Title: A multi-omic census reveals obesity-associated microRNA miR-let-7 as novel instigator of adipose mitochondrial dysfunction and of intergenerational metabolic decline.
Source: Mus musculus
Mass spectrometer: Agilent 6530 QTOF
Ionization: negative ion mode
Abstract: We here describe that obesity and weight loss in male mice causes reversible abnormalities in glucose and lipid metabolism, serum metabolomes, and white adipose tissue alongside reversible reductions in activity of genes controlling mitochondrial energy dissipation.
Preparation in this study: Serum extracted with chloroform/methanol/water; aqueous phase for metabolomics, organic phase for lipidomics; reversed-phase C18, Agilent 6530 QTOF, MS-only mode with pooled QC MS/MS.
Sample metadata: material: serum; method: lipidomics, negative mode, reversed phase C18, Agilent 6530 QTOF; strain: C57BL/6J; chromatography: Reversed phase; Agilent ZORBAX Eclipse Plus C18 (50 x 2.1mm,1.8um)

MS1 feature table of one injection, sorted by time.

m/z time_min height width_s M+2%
212.102 10.98 1.2e3 5 -
493.021 10.98 1.1e3 74 -
551.212 10.98 1.1e3 2 -
321.001 10.98 3.0e3 78 -
792.031 10.98 1.3e3 4 -
622.004 10.98 1.2e3 124 -
469.274 10.98 1.1e3 12 -
504.132 10.98 1.1e3 16 -
956.975 10.99 1.7e3 4 -
745.009 10.99 1.3e3 28 -
441.253 10.99 1.1e3 26 -
341.110 11.00 2.1e3 21 -
813.011 11.00 1.3e3 89 -
547.015 11.00 1.1e3 4 -
944.866 11.01 1.1e3 3 -
732.988 11.01 1.1e3 14 -
401.139 11.02 1.2e3 3 -
389.029 11.03 1.9e3 21 -
529.019 11.03 1.7e3 16 -
198.975 11.03 1.6e3 44 -
465.014 11.03 1.3e3 32 -
423.137 11.03 1.3e3 4 -
920.854 11.03 1.3e3 7 -
949.915 11.03 1.1e3 8 -
179.057 11.03 1.7e3 5 -
974.919 11.03 1.3e3 7 -
128.035 11.03 1.1e3 5 -
195.086 11.04 1.4e3 4 -
687.010 11.04 1.4e3 13 -
181.071 11.04 1.4e3 11 -
827.008 11.04 1.1e3 20 -
949.000 11.04 1.1e3 4 -
288.017 11.06 2.6e3 3 -
948.899 11.06 1.4e3 6 -
421.157 11.07 2.3e3 48 -
358.998 11.07 2.0e3 13 -
299.143 11.07 1.6e3 5 -
469.199 11.07 1.5e3 4 -
169.060 11.07 1.4e3 8 -
182.990 11.07 1.4e3 38 -
663.019 11.07 1.3e3 24 -
363.252 11.07 1.1e3 6 -
101.003 11.08 2.3e3 7 -
387.193 11.08 2.3e3 4 -
253.033 11.08 2.0e3 16 -
303.000 11.08 1.3e3 9 -
197.048 11.08 2.6e3 5 -
389.027 11.08 1.5e3 4 -
403.116 11.08 1.3e3 9 -
241.093 11.08 1.1e3 8 -
379.083 11.08 1.1e3 5 -
401.136 11.09 1.3e3 14 -
261.137 11.10 1.1e3 7 -
374.993 11.11 2.9e3 27 -
423.129 11.11 1.4e3 5 -
489.289 11.11 1.4e3 8 -
240.981 11.12 1.7e3 4 -
139.004 11.12 1.1e3 4 -
826.994 11.12 1.1e3 2 -
381.231 11.13 1.3e3 11 -
663.029 11.13 1.1e3 4 -
403.121 11.13 1.4e3 17 -
523.006 11.14 1.6e3 3 -
792.861 11.14 1.1e3 14 -
309.174 11.15 3.1e3 70 -
553.028 11.15 1.7e3 12 -
340.124 11.15 1.6e3 49 -
238.998 11.15 1.4e3 15 -
611.015 11.15 1.2e3 10 -
421.161 11.16 2.0e3 4 -
390.000 11.16 1.5e3 5 -
227.202 11.17 2.0e3 22 -
225.027 11.17 1.8e3 6 -
241.216 11.17 1.7e3 36 -
419.233 11.17 1.3e3 6 -
554.007 11.17 1.2e3 11 -
365.263 11.17 1.1e3 48 -
282.251 11.17 2.4e3 58 -
337.230 11.17 2.1e3 38 -
240.979 11.17 1.7e3 11 -
139.009 11.17 1.1e3 12 -
353.203 11.18 3.0e3 55 -
376.101 11.18 2.6e3 93 -
269.245 11.18 1.7e3 6 -
382.133 11.18 1.2e3 36 -
479.321 11.18 1.2e3 3 -
195.086 11.18 1.1e3 2 -
335.034 11.19 2.5e3 166 -
352.213 11.19 1.7e3 40 -
553.035 11.19 1.3e3 8 -
307.999 11.19 1.2e3 8 -
102.933 11.19 1.2e3 6 -
827.008 11.19 1.1e3 6 -
522.999 11.20 1.8e3 5 -
294.180 11.20 1.3e3 17 -
325.183 11.21 2.6e3 45 -
225.023 11.21 2.0e3 31 -
341.108 11.21 2.0e3 12 -
363.249 11.21 1.9e3 15 -
227.199 11.21 1.7e3 5 -
239.001 11.21 1.5e3 7 -
139.004 11.21 1.2e3 5 -
551.216 11.21 1.2e3 10 -
169.062 11.21 1.1e3 4 -
384.174 11.21 1.1e3 16 -
212.097 11.22 1.5e3 11 -
321.000 11.22 3.2e3 39 -
100.998 11.22 2.0e3 3 -
441.253 11.23 1.3e3 12 -
908.998 11.23 1.2e3 12 -
378.099 11.23 1.1e3 33 -
397.225 11.24 1.5e3 65 -
225.996 11.24 1.4e3 30 -
474.402 11.24 1.3e3 63 -
663.020 11.24 1.2e3 8 -
469.283 11.24 1.2e3 11 -
383.009 11.24 1.1e3 7 -
711.016 11.24 1.1e3 7 -
253.032 11.25 2.0e3 12 -
297.083 11.25 1.7e3 55 -
356.966 11.25 1.6e3 18 -
339.202 11.25 1.6e3 9 -
381.369 11.25 1.2e3 19 -
270.091 11.25 1.1e3 17 -
724.997 11.26 1.5e3 87 -
487.300 11.26 1.5e3 3 -
202.030 11.26 1.3e3 5 -
335.220 11.26 1.3e3 20 -
611.012 11.26 1.2e3 11 -
217.122 11.27 2.7e3 18 -
421.157 11.27 2.4e3 31 -
390.002 11.27 1.7e3 105 -
198.975 11.27 1.7e3 14 -
948.996 11.27 1.4e3 10 -
198.041 11.27 1.1e3 3 -
256.236 11.27 2.8e3 53 -
580.395 11.27 2.2e3 163 -
358.997 11.27 1.8e3 5 -
269.241 11.27 1.3e3 6 -
261.134 11.27 1.2e3 4 -
650.995 11.27 1.1e3 7 -
403.118 11.28 1.5e3 13 -
138.021 11.28 1.4e3 73 -
798.042 11.28 1.3e3 36 -
422.994 11.28 1.2e3 58 -
340.130 11.28 1.2e3 4 -
169.061 11.28 1.1e3 3 -
766.982 11.29 1.5e3 130 -
826.998 11.29 1.3e3 6 -
419.240 11.29 1.2e3 4 -
387.200 11.30 2.6e3 6 -
319.230 11.30 2.3e3 50 -
367.357 11.30 1.7e3 29 -
757.024 11.30 1.7e3 75 -
375.178 11.30 1.6e3 58 -
130.945 11.30 1.3e3 36 -
297.246 11.30 1.2e3 10 -
930.982 11.30 1.1e3 33 -
233.032 11.30 1.1e3 3 -
306.216 11.30 1.1e3 18 -
311.168 11.31 2.9e3 47 -
288.014 11.31 2.6e3 17 -
269.245 11.31 1.5e3 4 -
292.201 11.31 1.2e3 39 -
365.259 11.31 1.1e3 4 -
620.023 11.32 1.1e3 15 -
171.136 11.32 1.1e3 10 -
285.025 11.32 1.1e3 4 -
423.136 11.32 1.6e3 5 -
441.252 11.32 1.3e3 25 -
359.188 11.32 1.2e3 10 -
581.392 11.32 1.2e3 46 -
160.060 11.32 1.1e3 16 -
238.995 11.33 1.5e3 4 -
297.150 11.33 1.2e3 16 -
284.267 11.34 1.6e3 41 -
472.007 11.34 1.6e3 38 -
139.007 11.34 1.4e3 46 -
401.127 11.34 1.1e3 7 -
142.118 11.35 1.2e3 3 -
976.939 11.35 1.1e3 4 -
605.002 11.36 1.5e3 46 -
745.017 11.36 1.1e3 5 -
464.133 11.37 1.3e3 12 -
212.098 11.37 1.3e3 25 -
948.899 11.37 1.2e3 7 -
792.997 11.37 1.2e3 7 -
909.000 11.38 1.1e3 11 -
373.198 11.38 1.1e3 10 -
198.977 11.39 1.7e3 2 -
471.029 11.39 1.4e3 19 -
171.097 11.39 1.2e3 5 -
303.001 11.39 1.1e3 18 -
827.006 11.39 1.1e3 6 -
374.994 11.40 2.3e3 35 -
169.060 11.40 1.2e3 3 -
155.006 11.41 2.6e3 4 -
381.165 11.41 1.3e3 7 -
271.085 11.41 1.1e3 9 -
287.994 11.42 2.3e3 3 -
